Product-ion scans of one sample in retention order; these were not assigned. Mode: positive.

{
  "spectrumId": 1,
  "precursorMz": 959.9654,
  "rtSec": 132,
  "mz": [581.9243,630.7415,647.6982,720.1744,756.9886,764.6546,798.7250,837.1207,842.7421,866.7841,912.6431,959.9749],
  "intensity": [18.2,13.7,43.7,35.7,5.5,15.8,27.5,17.9,24.1,19.6,22.7,100.0]
}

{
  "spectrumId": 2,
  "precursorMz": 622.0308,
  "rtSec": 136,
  "mz": [269.9520,331.9595,354.9352,355.3391,410.8672,411.3440,414.8334,442.8460,467.3208,479.7932,496.0563,501.7936,513.1196,622.0261],
  "intensity": [11.2,15.5,11.1,18.1,16.0,18.9,14.6,15.9,16.8,11.2,13.8,14.4,14.4,100.0]
}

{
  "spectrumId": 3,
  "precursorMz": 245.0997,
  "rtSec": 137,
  "mz": [181.9789,203.1011,222.9688,226.9839,227.1246,242.0906,245.1008],
  "intensity": [6.0,6.9,11.0,14.2,14.4,12.7,100.0]
}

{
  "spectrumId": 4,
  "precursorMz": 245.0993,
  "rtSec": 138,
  "mz": [157.0514,187.0117,211.1342,221.0667,223.9221,236.0370,245.0993],
  "intensity": [14.6,11.4,9.4,8.9,9.7,11.6,100.0]
}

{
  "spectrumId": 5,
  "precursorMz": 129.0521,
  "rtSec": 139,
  "mz": [83.0862,105.0372,111.1092,112.0732,129.0525],
  "intensity": [15.7,3.6,15.0,12.6,100.0]
}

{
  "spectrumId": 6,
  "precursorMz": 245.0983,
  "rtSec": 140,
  "mz": [106.0815,159.9002,177.0151,203.0314,211.0465,221.0128,229.2154,245.1015],
  "intensity": [14.9,2.0,13.7,10.7,18.2,18.6,10.0,100.0]
}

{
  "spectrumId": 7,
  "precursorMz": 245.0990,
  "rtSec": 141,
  "mz": [195.0586,218.9328,245.1005],
  "intensity": [11.7,12.3,100.0]
}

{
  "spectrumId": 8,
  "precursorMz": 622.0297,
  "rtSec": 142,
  "mz": [221.9398,311.9438,403.2872,413.9736,415.9843,419.8446,464.8680,475.7917,488.8383,494.0896,528.8160,540.0032,545.2516,622.0310],
  "intensity": [31.5,39.9,38.3,35.8,33.0,23.4,41.1,29.0,26.5,29.0,42.7,28.3,24.3,100.0]
}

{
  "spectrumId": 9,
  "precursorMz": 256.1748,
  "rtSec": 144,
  "mz": [177.0968,184.0292,194.0082,195.1190,211.9865,213.9491,220.9377,233.0325,236.9506,237.0332,237.1768,239.1531,252.9688],
  "intensity": [9.7,15.0,19.4,16.5,8.2,13.0,16.9,9.1,19.4,24.9,20.4,100.0,7.4]
}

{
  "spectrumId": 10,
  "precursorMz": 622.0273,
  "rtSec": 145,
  "mz": [288.9228,316.8621,332.8642,373.9619,391.9961,413.9818,455.3254,475.9999,497.8051,539.9979,559.7638,563.4642,575.2358,622.0319],
  "intensity": [34.4,44.7,35.3,27.9,51.2,32.0,37.3,27.9,33.2,26.6,32.4,27.5,36.1,100.0]
}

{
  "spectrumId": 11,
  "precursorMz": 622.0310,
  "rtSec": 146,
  "mz": [247.9946,254.9217,369.3773,391.0229,426.8454,483.8896,508.9636,511.9608,535.8298,540.0084,559.8110,562.0583,600.9344,622.0278],
  "intensity": [17.6,12.6,16.5,11.0,13.4,22.3,17.8,12.3,17.6,9.9,11.7,20.5,15.2,100.0]
}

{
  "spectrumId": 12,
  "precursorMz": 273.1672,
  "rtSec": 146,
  "mz": [219.2092,226.9016,234.9461,235.9542,243.9230,248.9390,248.9966,250.9329,254.9079,257.2487,259.9727,273.1689],
  "intensity": [19.4,15.4,35.5,24.7,15.9,33.2,20.2,24.4,17.2,13.5,27.6,100.0]
}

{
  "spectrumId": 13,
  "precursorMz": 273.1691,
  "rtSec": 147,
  "mz": [171.1095,199.1480,227.0252,231.0098,235.9504,246.0348,250.9370,255.9114],
  "intensity": [53.1,46.2,55.3,48.5,100.0,40.9,55.3,37.9]
}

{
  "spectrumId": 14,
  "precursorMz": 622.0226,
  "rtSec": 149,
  "mz": [182.9652,263.1127,282.8670,284.0656,303.8290,360.8733,363.1739,376.8062,448.1573,464.8977,486.9614,494.0104,592.7554,622.0286],
  "intensity": [14.3,17.9,18.4,21.7,18.4,23.8,14.0,15.7,16.7,16.2,14.1,15.9,16.9,100.0]
}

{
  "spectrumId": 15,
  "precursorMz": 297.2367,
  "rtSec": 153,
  "mz": [254.8777,260.8824,264.0645,264.1484,277.9507,281.1958,297.2402],
  "intensity": [16.4,20.4,5.4,26.6,24.4,18.7,100.0]
}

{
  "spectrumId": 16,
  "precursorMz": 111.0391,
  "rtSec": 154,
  "mz": [79.0148,88.0255,97.0274,100.0357],
  "intensity": [5.5,100.0,65.6,53.7]
}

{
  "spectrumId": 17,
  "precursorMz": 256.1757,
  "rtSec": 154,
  "mz": [89.0744,162.9754,177.1141,178.1689,215.0186,219.0823,236.9469,239.1491,239.1770,240.1459],
  "intensity": [18.2,30.0,20.3,25.1,45.1,8.2,52.4,100.0,31.5,24.5]
}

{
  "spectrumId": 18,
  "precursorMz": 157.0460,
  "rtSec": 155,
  "mz": [81.0694,104.0287,113.0403,121.0381,125.0042,157.0460],
  "intensity": [10.1,2.5,15.3,8.1,6.3,100.0]
}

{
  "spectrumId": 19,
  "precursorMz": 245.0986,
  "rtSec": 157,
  "mz": [115.0177,121.1039,173.0086,198.9815,203.0308,211.0627,218.9235,230.9246,242.0918,245.1017],
  "intensity": [7.7,7.2,5.5,3.5,15.5,12.6,10.4,7.3,4.5,100.0]
}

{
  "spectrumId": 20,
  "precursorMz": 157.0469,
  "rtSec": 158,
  "mz": [98.0546,124.9781,157.0475],
  "intensity": [18.3,15.6,100.0]
}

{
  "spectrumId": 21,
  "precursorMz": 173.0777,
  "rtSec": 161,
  "mz": [172.0677,172.3033,172.6093,173.0788,173.1423],
  "intensity": [5.9,4.2,2.5,100.0,7.9]
}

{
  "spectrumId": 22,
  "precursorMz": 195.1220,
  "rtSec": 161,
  "mz": [100.9903,117.0898,133.0891,135.0471,138.9607,140.9609,151.0980,158.9947,176.9808,177.9765,178.9766,179.1767,183.9384,189.9817],
  "intensity": [24.7,25.1,31.2,42.3,7.9,55.6,30.5,22.9,100.0,25.1,62.7,24.4,49.1,37.3]
}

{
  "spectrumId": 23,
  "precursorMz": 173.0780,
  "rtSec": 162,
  "mz": [96.9972,109.0720,115.9656,131.9353,133.0185,150.9426,173.0779],
  "intensity": [5.2,6.9,3.0,7.0,9.6,5.4,100.0]
}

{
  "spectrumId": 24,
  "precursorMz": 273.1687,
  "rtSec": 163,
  "mz": [158.0786,212.9560,229.0278,229.0828,233.0470,235.1192,236.9519,241.9401,250.9324,253.9608,254.2609,255.8763,271.2025,273.1685],
  "intensity": [17.5,15.6,15.2,10.9,15.0,4.1,13.3,15.0,16.4,11.5,4.5,20.9,30.6,100.0]
}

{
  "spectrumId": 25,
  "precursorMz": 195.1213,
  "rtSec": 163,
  "mz": [89.0594,158.9633,176.9801,177.0034,179.0848,179.1301],
  "intensity": [10.1,23.5,100.0,30.0,35.4,49.1]
}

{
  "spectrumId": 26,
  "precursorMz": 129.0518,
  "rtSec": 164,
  "mz": [95.0227,100.0426,111.9666,129.0542],
  "intensity": [4.7,12.5,15.0,100.0]
}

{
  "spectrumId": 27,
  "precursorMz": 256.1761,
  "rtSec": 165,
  "mz": [133.0898,151.1277,197.0170,200.0423,228.9836,235.9461,236.9415,239.1496,240.1748,251.9947],
  "intensity": [15.2,18.6,14.8,24.2,13.7,19.5,19.1,100.0,16.3,16.5]
}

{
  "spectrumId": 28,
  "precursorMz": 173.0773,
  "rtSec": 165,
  "mz": [106.9625,125.0673,130.0440,149.9365,150.0122,156.9603,173.0765],
  "intensity": [13.1,9.4,10.1,1.7,8.7,6.8,100.0]
}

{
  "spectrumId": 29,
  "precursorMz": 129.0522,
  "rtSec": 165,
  "mz": [84.1469,84.2033,107.5290,119.4211,129.0500],
  "intensity": [5.7,3.8,9.6,1.7,100.0]
}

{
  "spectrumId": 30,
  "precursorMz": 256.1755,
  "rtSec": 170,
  "mz": [179.1082,202.9257,209.1486,234.9490,236.9502,238.9459,238.9903,239.1486,240.9267,244.0191],
  "intensity": [24.7,26.1,31.2,28.1,24.1,26.8,4.1,100.0,30.9,23.0]
}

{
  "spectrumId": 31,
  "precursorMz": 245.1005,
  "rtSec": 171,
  "mz": [83.0845,195.9290,203.0290,204.1115,206.9848,212.9171,245.0980],
  "intensity": [9.7,7.4,13.3,6.1,9.1,6.5,100.0]
}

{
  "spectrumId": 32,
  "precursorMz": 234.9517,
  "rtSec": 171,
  "mz": [163.0343,164.8625,173.0435,183.9527,198.9246,199.9283,206.0225,211.0041,216.9513,225.0606,228.9948,234.9539],
  "intensity": [40.4,4.6,43.3,56.7,30.8,26.2,24.6,23.8,37.9,52.5,8.8,100.0]
}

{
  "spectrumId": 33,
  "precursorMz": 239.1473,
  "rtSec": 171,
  "mz": [89.0620,90.9755,173.9896,174.0493,177.1104,203.0125,221.0218,223.0419,225.2038,230.9294,239.1464],
  "intensity": [42.5,17.3,21.1,3.5,29.9,6.3,18.6,6.3,4.8,18.3,100.0]
}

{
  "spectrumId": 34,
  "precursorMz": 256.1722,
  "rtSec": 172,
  "mz": [77.0057,111.0826,125.1083,185.0276,197.0743,200.9249,234.9425,236.9528,239.1535,241.1967],
  "intensity": [29.4,26.1,35.6,14.7,26.1,22.7,22.7,19.6,100.0,5.8]
}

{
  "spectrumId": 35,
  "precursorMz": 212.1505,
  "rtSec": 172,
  "mz": [138.9895,149.9394,162.0101,164.9978,172.9539,192.9698,195.1198,196.1304],
  "intensity": [32.4,32.1,100.0,38.9,27.5,36.3,67.9,19.5]
}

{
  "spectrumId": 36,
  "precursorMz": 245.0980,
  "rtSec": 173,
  "mz": [101.9643,131.9743,136.0470,203.0352,206.9701,207.2033,219.0172,229.0341,245.0988],
  "intensity": [13.7,11.0,18.7,22.6,9.8,16.9,17.1,13.5,100.0]
}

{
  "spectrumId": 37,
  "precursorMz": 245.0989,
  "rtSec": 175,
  "mz": [183.1025,245.0995],
  "intensity": [8.4,100.0]
}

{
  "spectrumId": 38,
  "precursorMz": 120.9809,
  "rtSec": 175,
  "mz": [84.9593,102.9716,120.9801],
  "intensity": [76.4,100.0,21.6]
}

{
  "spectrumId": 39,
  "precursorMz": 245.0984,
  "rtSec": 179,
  "mz": [226.9890,227.0969,237.0826,245.0993],
  "intensity": [8.0,4.6,10.7,100.0]
}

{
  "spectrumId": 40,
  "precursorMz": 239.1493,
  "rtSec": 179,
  "mz": [133.0837,138.9870,152.1016,159.0045,215.0233,223.1182,229.0367,239.1508],
  "intensity": [19.4,18.2,18.5,25.0,14.4,22.3,11.6,100.0]
}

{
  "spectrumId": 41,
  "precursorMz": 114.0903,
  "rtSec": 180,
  "mz": [113.0544,114.0292,114.0930,114.2779],
  "intensity": [9.6,17.1,100.0,5.9]
}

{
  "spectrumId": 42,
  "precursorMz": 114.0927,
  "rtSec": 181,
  "mz": [86.0584,114.0921],
  "intensity": [31.6,100.0]
}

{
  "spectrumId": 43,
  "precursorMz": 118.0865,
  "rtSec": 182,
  "mz": [118.0366,118.0884],
  "intensity": [24.9,100.0]
}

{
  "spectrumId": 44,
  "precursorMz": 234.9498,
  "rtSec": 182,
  "mz": [188.9672,207.0528,209.0316,234.9505],
  "intensity": [26.8,100.0,36.0,46.8]
}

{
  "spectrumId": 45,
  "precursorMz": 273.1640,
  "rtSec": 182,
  "mz": [109.1116,111.1165,165.0124,185.1433,202.9538,212.9179,215.1289,236.9586,247.0687,251.0541],
  "intensity": [87.4,23.3,77.7,31.1,100.0,66.0,63.1,44.7,67.0,82.5]
}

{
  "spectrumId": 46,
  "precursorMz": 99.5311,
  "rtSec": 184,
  "mz": [79.0214,80.9920,88.0231],
  "intensity": [46.2,27.9,100.0]
}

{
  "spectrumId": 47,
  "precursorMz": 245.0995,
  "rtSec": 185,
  "mz": [201.1820,205.0357,221.0732,228.9656,235.9465,243.0130,245.1027],
  "intensity": [11.3,3.8,10.7,9.3,10.8,14.7,100.0]
}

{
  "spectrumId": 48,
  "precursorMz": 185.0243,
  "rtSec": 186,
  "mz": [121.0056,143.9914,159.9685,161.0975,162.0071,163.1154,174.8467,185.0210],
  "intensity": [41.4,29.1,46.0,51.4,27.7,100.0,4.0,19.4]
}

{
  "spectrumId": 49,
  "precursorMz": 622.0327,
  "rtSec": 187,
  "mz": [226.1184,297.2356,303.8837,341.8715,343.8585,393.9808,457.8445,482.8185,516.5040,539.8147,541.0018,574.9158,599.8572,622.0245],
  "intensity": [15.1,12.7,14.8,16.1,14.4,36.3,18.7,15.1,12.7,16.1,20.8,13.5,16.1,100.0]
}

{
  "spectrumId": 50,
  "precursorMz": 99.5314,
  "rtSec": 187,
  "mz": [88.0234,91.4660,97.0292],
  "intensity": [54.2,12.3,100.0]
}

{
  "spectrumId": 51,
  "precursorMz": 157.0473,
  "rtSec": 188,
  "mz": [84.9581,116.9641,120.9884,133.9771,134.0573,139.0041,142.9894,143.9863,157.0461],
  "intensity": [15.7,2.6,3.3,18.3,19.8,16.3,36.0,31.8,100.0]
}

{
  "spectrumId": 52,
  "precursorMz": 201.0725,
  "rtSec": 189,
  "mz": [173.9308,177.9537,182.1628,194.9953,201.0724],
  "intensity": [3.8,6.6,4.3,10.0,100.0]
}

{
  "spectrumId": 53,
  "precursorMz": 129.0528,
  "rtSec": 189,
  "mz": [107.1460,129.0541],
  "intensity": [8.1,100.0]
}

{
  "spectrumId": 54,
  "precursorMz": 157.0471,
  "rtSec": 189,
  "mz": [129.9778,133.9785,157.0473],
  "intensity": [10.1,21.9,100.0]
}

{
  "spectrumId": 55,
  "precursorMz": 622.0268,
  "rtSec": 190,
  "mz": [221.9281,226.0796,267.9376,286.9338,290.9290,312.0023,416.9796,448.8551,464.8664,533.4407,539.4293,542.8853,543.8782,622.0242],
  "intensity": [25.1,18.4,20.9,22.1,22.9,26.0,23.6,16.2,22.4,27.0,41.5,20.6,18.7,100.0]
}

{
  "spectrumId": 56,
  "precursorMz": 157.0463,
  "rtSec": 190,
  "mz": [124.9718,133.9717,133.9852,142.9852,154.0676,157.0484],
  "intensity": [17.6,13.5,14.7,12.9,12.2,100.0]
}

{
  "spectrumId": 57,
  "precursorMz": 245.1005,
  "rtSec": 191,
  "mz": [129.0477,184.1088,198.9801,199.0585,209.0412,230.9730,231.0272,245.0979],
  "intensity": [14.1,7.2,7.9,9.7,7.0,3.7,7.2,100.0]
}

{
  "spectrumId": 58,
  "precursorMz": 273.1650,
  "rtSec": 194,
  "mz": [211.0688,215.1398,228.9978,235.9549,237.1587,255.0919,273.1645],
  "intensity": [9.1,10.4,9.7,13.7,4.1,8.1,100.0]
}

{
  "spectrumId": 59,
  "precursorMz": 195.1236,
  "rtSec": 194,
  "mz": [107.0704,121.0998,133.0860,158.9314,158.9682,163.0525,176.9766,177.1137,178.9842,179.0858,195.1246],
  "intensity": [16.6,15.8,26.2,19.0,42.0,24.7,100.0,16.8,8.7,13.8,47.3]
}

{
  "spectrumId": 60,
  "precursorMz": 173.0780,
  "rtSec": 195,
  "mz": [149.9559,150.9531,154.9853,157.0145,173.0791],
  "intensity": [2.4,10.3,1.2,10.9,100.0]
}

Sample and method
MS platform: maXis
Study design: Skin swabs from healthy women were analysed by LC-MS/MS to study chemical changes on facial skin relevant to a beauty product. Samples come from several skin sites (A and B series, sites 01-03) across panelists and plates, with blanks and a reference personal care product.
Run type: blank
Method: C18 reverse phase, ESI positive, maXis
Data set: Shiseido skin samples
